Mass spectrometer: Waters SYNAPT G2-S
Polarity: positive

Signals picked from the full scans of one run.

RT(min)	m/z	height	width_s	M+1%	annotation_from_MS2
8.44	402.3539	4.9e3	5	24
8.44	332.3275	2.8e3	5	29
8.46	241.1752	1.4e3	4	-
8.48	322.1771	1.0e3	7	-
8.50	284.3286	3.1e3	5	-
8.52	273.1070	2.3e3	5	-
8.52	149.0220	1.9e3	6	-
8.52	320.9162	1.1e3	7	-
8.55	372.3437	2.4e3	6	-
8.66	839.2804	7.7e3	6	44
8.66	823.3069	4.5e3	7	45
8.66	200.1990	2.4e3	6	-
8.69	338.2738	1.7e3	9	8
8.72	520.3351	1.1e4	6	-	LPC 18:2, C26H50NO7P [M+H]+
8.77	353.2656	2.1e3	4	-
8.77	537.2984	1.7e3	4	-
8.77	261.2187	1.0e3	4	-
8.77	335.2559	9.2e2	4	-
8.77	898.7764	9.0e2	20	-
8.80	327.0753	6.4e3	6	-
8.89	98.9833	5.2e3	6	-
8.89	520.3351	4.9e3	4	-	LPC 18:2, C26H50NO7P [M+H]+
8.89	289.1512	4.7e3	7	10
8.89	211.1074	2.3e3	9	-
8.89	155.0449	2.2e3	4	-
8.89	267.1694	2.0e3	4	-
8.89	878.7201	9.5e2	13	-
8.94	161.0951	6.4e3	7	-
8.94	235.1672	4.6e3	7	15
8.94	249.1827	3.9e3	7	16
8.94	133.0632	1.6e3	11	-
8.94	177.1248	1.2e3	7	-
8.99	365.1325	4.1e3	6	-
8.99	275.1075	1.3e3	6	-
9.01	430.3845	7.7e3	8	31
9.07	904.7351	1.2e3	29	-
9.09	457.2866	1.8e3	10	22
9.09	312.3605	1.4e3	5	-
9.09	257.1875	1.0e3	7	-
9.15	355.2211	3.4e3	5	-
9.17	365.1325	1.5e4	10	21
9.17	381.1064	4.0e3	10	22
9.17	325.2092	1.9e3	10	27
9.17	479.2685	9.0e2	12	-
9.20	903.7358	1.9e3	10	-
9.23	269.2061	2.1e3	7	-
9.23	105.0327	1.1e3	12	-
9.23	388.2090	8.9e2	10	-
9.26	277.1769	2.4e3	10	-
9.26	577.2006	2.2e3	7	-
9.26	161.0946	2.2e3	7	18
9.26	313.2321	1.8e3	9	-
9.26	163.0739	1.8e3	12	-
9.26	177.0889	1.8e3	5	-
9.26	561.2251	1.5e3	5	-
9.26	584.2997	1.0e3	7	-
9.32	399.2469	2.4e4	8	18
9.32	299.1588	6.3e3	10	-
9.32	496.3351	3.6e3	7	-
9.35	892.5358	1.1e3	12	39
9.35	936.5569	8.2e2	7	-
9.40	335.1227	2.6e4	9	19
9.40	351.0961	1.1e4	7	15
9.40	505.1789	4.4e3	11	22
9.40	489.2056	3.3e3	11	29
9.40	395.2026	3.3e3	9	15
9.40	512.2807	2.6e3	11	30
9.40	804.4825	1.6e3	9	-
9.40	91.0532	1.5e3	7	-
9.40	276.0502	1.1e3	9	-
9.40	219.1719	1.1e3	11	-
9.40	261.0409	1.0e3	9	-
9.40	484.2499	8.0e2	9	-
9.40	205.0830	8.0e2	10	-
9.49	301.1381	1.3e4	8	20
9.49	317.1114	1.3e3	6	-
9.49	962.4054	8.1e2	12	-
9.53	149.0221	5.4e3	8	10
9.53	273.1826	3.6e3	10	29
9.53	121.0273	8.5e2	16	-
9.73	658.4687	3.2e3	7	43
9.73	702.4936	3.0e3	14	-
9.73	883.7567	9.3e2	21	-
9.73	679.3960	8.6e2	12	-
9.76	614.4418	5.3e3	9	28
9.76	708.5347	4.2e3	12	47
9.76	570.4169	2.6e3	12	-
9.82	227.1988	3.8e3	9	15
9.82	526.3917	2.4e3	7	-
9.82	531.3462	9.9e2	12	-
9.85	283.2220	2.2e3	9	-
9.85	228.2301	1.4e3	9	-
9.92	620.1538	1.1e4	6	-
9.92	575.0976	8.1e3	6	37
9.92	592.1233	2.6e3	6	-
9.96	590.4247	1.0e3	6	-
9.99	502.3691	1.3e3	8	-
9.99	546.3952	1.1e3	6	18
10.09	353.2661	1.4e3	10	-
10.09	261.2193	1.1e3	16	-
10.13	309.2015	4.4e3	10	-
10.13	880.7231	7.9e2	14	-
10.25	297.2378	2.0e3	10	-
10.25	745.4814	1.2e3	20	59
10.29	561.4471	1.7e3	16	39
10.29	311.2556	1.0e3	18	-
10.29	228.2303	9.3e2	12	-
10.43	782.5589	1.2e3	13	-
10.47	583.4089	1.1e3	13	-
10.47	880.7401	8.3e2	19	-
10.54	572.4704	1.3e3	46	-
10.54	893.7372	8.0e2	38	-
10.57	269.0973	1.2e5	10	16
10.57	241.0666	4.2e3	12	20
10.57	184.0328	1.4e3	8	-
10.57	213.0347	1.2e3	8	-
10.57	894.7440	8.2e2	12	-
10.63	782.5639	1.2e3	37	-
10.66	583.4091	6.6e3	8	44
10.66	600.4116	5.1e3	8	52
10.66	565.3984	5.1e3	10	-
10.66	263.2342	3.9e3	10	10
10.66	245.2246	2.4e3	14	-
10.66	547.3893	1.2e3	12	-
10.70	337.2707	6.8e3	31	20
10.73	571.4667	3.9e3	49	-
10.73	618.5106	8.4e2	66	-
10.73	756.5459	8.1e2	25	39
10.77	597.4823	7.9e3	43	42
10.77	574.4860	4.1e3	41	-
10.77	758.5625	3.1e3	49	45
10.77	311.2524	2.4e3	13	16
10.77	933.7820	1.8e3	29	-
10.77	837.7252	1.3e3	37	-
10.77	952.8292	8.4e2	41	-
10.81	569.4511	5.8e3	15	46
10.81	335.2548	3.1e3	15	32
10.81	595.4667	1.6e3	35	-
10.81	599.5299	1.3e3	38	-
10.81	855.7765	1.3e3	32	35
10.81	547.4659	9.9e2	23	31
10.81	628.5316	9.3e2	64	-
10.81	467.3691	8.2e2	33	-
10.81	956.7725	8.1e2	11	-
10.84	587.4616	2.7e4	13	35
10.84	771.4941	1.0e4	15	47
10.84	309.2395	2.3e3	15	26
10.84	909.7712	1.4e3	21	-
10.84	829.7219	9.4e2	56	61
10.84	858.7370	8.9e2	15	-
10.84	493.3842	8.9e2	32	-
10.88	787.4680	5.5e3	15	56
10.88	605.5428	1.1e3	43	-
10.91	843.7357	9.4e2	27	-
10.91	307.2233	8.3e2	13	-
10.95	961.5767	2.6e3	12	50
10.95	523.4667	9.2e2	35	32
10.95	619.5209	9.0e2	47	-
11.04	270.2765	6.9e3	10	13
11.04	282.2768	1.9e3	12	-
11.04	111.0907	1.6e3	62	-
11.04	112.0860	1.1e3	104	-
11.08	893.7352	2.7e3	18	43
11.08	855.6771	1.9e3	29	55
11.08	923.7136	1.5e3	25	-
11.08	124.9635	1.3e3	31	-
11.08	883.6850	8.0e2	14	-
11.11	847.7482	2.1e3	36	-
11.11	139.9865	2.0e3	25	-
11.11	865.7211	1.8e3	38	-
11.11	100.9561	1.5e3	21	-
11.11	901.6733	7.8e2	46	-
11.15	757.3908	7.0e4	6	-
11.15	773.3641	5.0e4	6	-
11.15	522.5918	5.3e3	6	-
11.15	98.9605	3.1e3	25	-
11.15	884.6587	2.1e3	9	40
11.15	937.7273	1.4e3	23	-
11.15	912.7153	8.5e2	23	-
11.15	141.9820	7.8e2	25	-
11.18	668.6123	5.3e3	6	-
11.18	110.0704	1.2e3	171	-
11.22	313.2706	9.0e3	9	15
11.22	122.0704	9.9e2	110	-
11.26	613.4779	3.1e5	9	42
11.26	797.5109	2.5e5	9	47
11.26	813.4848	1.9e5	9	47
11.26	335.2553	4.2e4	9	22
11.26	595.4674	3.8e4	9	42
11.26	820.5862	8.5e3	9	50
11.26	337.2704	5.7e3	13	24
11.26	333.2399	3.4e3	9	-
11.26	503.3686	2.1e3	11	-
11.26	543.4010	2.1e3	9	-
11.26	261.2192	2.1e3	11	-
11.26	804.4907	1.5e3	9	-
11.26	497.3066	1.5e3	9	-
11.26	757.5192	1.3e3	9	37
11.26	831.4479	1.3e3	13	59
11.26	489.3529	1.2e3	11	-
11.26	598.4782	1.0e3	11	-
11.26	243.2084	9.9e2	19	-
11.26	829.4465	9.8e2	11	44
11.26	531.4014	9.7e2	9	-
11.26	517.3831	8.9e2	11	47
11.26	781.5393	8.6e2	13	-
11.26	529.3819	7.8e2	11	-
11.36	550.6239	1.3e4	9	-
11.36	840.6319	2.2e3	12	57
11.36	155.1277	2.1e3	39	-
11.36	933.7884	8.6e2	27	-
11.40	153.1122	2.4e3	152	-
11.40	194.1386	1.2e3	16	-
11.40	150.1013	1.1e3	31	-
11.43	780.5468	2.4e3	16	-
11.43	151.0966	1.9e3	60	-
11.43	124.0859	1.1e3	189	-
11.43	919.7723	9.7e2	14	-
11.49	736.5260	6.4e3	10	42
11.49	696.5349	6.1e3	10	48
11.49	752.5008	2.7e3	10	47
11.49	534.4833	2.6e3	10	40
11.49	516.4735	1.1e3	10	-
11.49	838.7341	9.9e2	18	-
11.49	921.7648	8.8e2	50	-
11.53	911.7165	2.4e3	25	-
11.53	871.7309	1.6e3	16	-
11.53	536.1602	1.1e3	10	-
11.53	894.7505	9.4e2	19	-
11.53	280.0938	9.0e2	197	-
11.56	796.6079	3.7e3	11	51
11.56	948.7345	1.2e3	23	-
11.56	911.7830	1.0e3	106	-
11.56	161.0809	8.6e2	63	-
11.60	937.7322	2.5e3	60	-
11.60	909.6867	1.4e3	27	-
11.60	395.2027	1.0e3	162	-
11.64	839.7028	1.6e3	125	-
11.64	177.1118	1.1e3	98	-
11.64	733.4697	9.6e2	139	-
11.64	953.7459	8.4e2	31	93
11.64	535.4672	7.9e2	23	-
11.67	909.7015	1.7e3	25	-
11.67	913.7129	1.3e3	13	-
11.67	944.6987	1.1e3	13	-
11.67	897.7707	1.1e3	59	-
11.67	839.2819	9.6e2	48	-
11.71	943.6917	1.1e3	43	-
11.71	896.7402	1.0e3	29	-
11.71	885.7057	9.3e2	41	-
11.74	925.6809	7.9e2	69	-
11.78	752.5824	4.8e3	9	36
11.78	190.1069	1.1e3	154	-
11.78	910.6918	1.0e3	52	-
11.78	928.7402	8.4e2	106	-
11.82	284.2917	1.2e3	8	-
11.82	900.8291	9.2e2	29	-
11.85	696.5348	2.3e4	10	44
11.85	736.5274	2.0e4	10	50
11.85	752.5015	1.0e4	10	37
11.85	534.4841	7.7e3	10	42
11.85	516.4723	3.8e3	10	36
11.85	969.7203	1.7e3	54	-
11.85	262.2509	1.4e3	12	-
11.95	772.5789	1.6e3	32	52
11.95	913.7264	1.5e3	106	-
11.98	910.7773	1.5e3	144	-
11.98	862.7774	1.1e3	16	-
11.98	912.7133	9.8e2	29	-
11.98	940.7741	7.8e2	42	53
12.02	708.5562	2.9e3	9	54
12.02	939.7581	9.6e2	54	-
12.02	869.7109	9.4e2	78	-
12.05	325.2094	2.5e3	159	-
12.05	855.7808	1.3e3	41	-
12.05	921.7542	1.1e3	19	-
12.05	590.5160	9.0e2	29	-
12.09	607.2870	4.9e3	6	-
12.09	938.7236	1.5e3	68	-
12.09	149.0809	1.2e3	121	-
12.09	626.5182	1.2e3	83	-
12.09	878.7658	1.0e3	69	-
12.09	936.7150	9.2e2	13	-
12.13	951.7059	9.1e2	34	-
12.16	663.4485	7.7e3	19	43
12.16	607.3862	1.6e3	19	60
12.16	163.0964	1.4e3	157	-
12.16	708.5066	1.3e3	21	57
12.16	165.1122	1.1e3	146	-
12.16	551.3242	9.0e2	19	-
12.16	910.7065	8.3e2	17	-
12.20	192.1226	1.3e3	164	-
12.20	909.7153	1.2e3	36	-
12.20	955.7257	1.1e3	14	-
12.20	888.7594	1.0e3	31	-
12.20	591.4913	9.5e2	28	-
12.23	138.1015	9.5e2	85	-
12.23	884.6877	8.5e2	21	-
12.27	933.7810	1.6e3	56	-
12.27	664.5298	1.4e3	10	-
12.27	969.7028	1.0e3	29	-
12.33	575.5316	1.1e3	25	38
12.33	914.7734	8.9e2	123	-
12.36	944.7089	1.4e3	44	-
12.36	923.7586	1.2e3	56	-
12.40	617.5073	3.2e3	127	63
12.40	939.5934	1.9e3	14	40
12.40	801.5429	1.6e3	11	67
12.40	853.7167	1.5e3	100	-
12.40	817.5159	1.3e3	11	58
12.40	925.6942	8.1e2	25	-
12.47	944.6946	1.1e3	9	-
12.47	680.5417	9.6e2	9	-
12.47	720.5326	8.8e2	15	-
12.47	911.6918	8.0e2	36	-
12.47	938.7664	8.0e2	31	-
12.51	922.7548	1.1e3	13	-
12.54	937.7117	1.5e3	48	-
12.54	939.7295	1.5e3	38	-
12.54	413.2623	1.4e3	11	-
12.61	921.7557	1.2e3	11	-
12.61	535.4664	8.4e2	43	-
12.65	773.5102	2.5e3	12	38
12.65	789.4851	1.9e3	12	57
12.65	571.4676	1.8e3	31	-
12.65	874.8157	7.8e2	25	-
12.68	589.4779	3.2e3	31	41
12.78	885.6943	8.9e2	46	-
12.81	953.7471	8.6e2	15	-
12.85	898.7354	1.2e3	66	-
12.89	871.7326	2.4e3	114	-
12.89	893.7630	8.5e2	40	-
12.92	747.4955	3.0e3	9	43
12.92	896.7611	1.4e3	46	-
12.92	545.4515	9.8e2	9	-
12.96	338.3391	1.7e4	9	25
12.96	937.5787	1.1e4	11	42
12.96	573.4829	8.9e3	137	-
12.96	953.5522	4.8e3	11	61
12.96	591.4924	4.5e3	11	40
12.96	313.2715	4.1e3	15	27
12.96	902.7978	2.2e3	34	-
12.96	339.2864	2.0e3	127	-
12.96	763.4707	1.9e3	13	49
12.96	965.7726	8.7e2	46	-
12.99	799.5266	4.8e3	11	52
12.99	815.4998	3.6e3	11	61
12.99	616.4960	3.3e3	15	-
12.99	430.3767	2.4e3	13	34
12.99	922.7661	1.6e3	12	-
12.99	619.5235	1.4e3	139	-
12.99	839.2809	8.9e2	98	-
13.03	405.2619	8.5e2	12	-
13.07	769.4798	1.1e4	8	46
13.07	585.4474	9.8e3	8	-
13.07	949.7898	1.3e3	37	-
13.10	613.4778	4.2e4	10	39
13.10	959.5625	3.3e4	10	51
13.10	975.5365	1.5e4	10	-
13.10	335.2553	6.9e3	16	20
13.10	595.4667	5.2e3	10	46
13.16	180.1229	1.0e3	44	-
13.16	568.4251	8.0e2	12	-
13.19	909.6904	1.7e3	29	-
13.23	598.4865	1.3e3	146	-
13.23	178.1072	9.3e2	152	-
13.23	179.1274	8.1e2	25	-
13.27	758.5627	3.1e3	29	45
13.27	167.1276	9.1e2	19	-
13.27	877.7793	8.6e2	31	-
13.27	949.7783	8.4e2	11	-
13.30	783.5652	9.9e2	23	-
13.34	913.7191	1.9e3	32	-
13.34	881.7960	1.4e3	92	-
13.34	885.7631	1.1e3	52	-
13.34	911.7764	8.5e2	25	85
13.34	653.5435	7.9e2	57	52
13.37	563.4979	2.8e3	142	39
13.37	561.4827	2.8e3	143	52
13.37	601.5461	1.5e3	30	-
13.37	985.7019	1.2e3	66	-
13.37	319.2605	1.2e3	127	-
13.37	912.7051	1.0e3	30	-
13.41	898.7786	2.0e5	135	62	TG 54:5, C57H100O6 [M+NH4]+
13.41	599.4986	7.1e4	142	40
13.41	601.5133	6.1e4	142	41
13.41	881.7518	5.3e4	142	59
13.41	855.7365	4.6e4	144	56
13.41	926.8056	1.4e4	131	45
13.41	907.7660	8.0e3	139	61
13.41	846.7471	6.5e3	137	64
13.41	886.7777	5.2e3	127	65
13.41	953.7128	5.1e3	32	58
13.41	897.7480	3.6e3	33	-
13.41	911.7199	3.5e3	135	-
13.41	627.5286	3.0e3	116	-
13.41	922.7743	2.7e3	27	67
13.41	837.7256	2.2e3	25	44
13.41	537.4826	2.0e3	146	-
13.41	587.4981	1.8e3	104	52
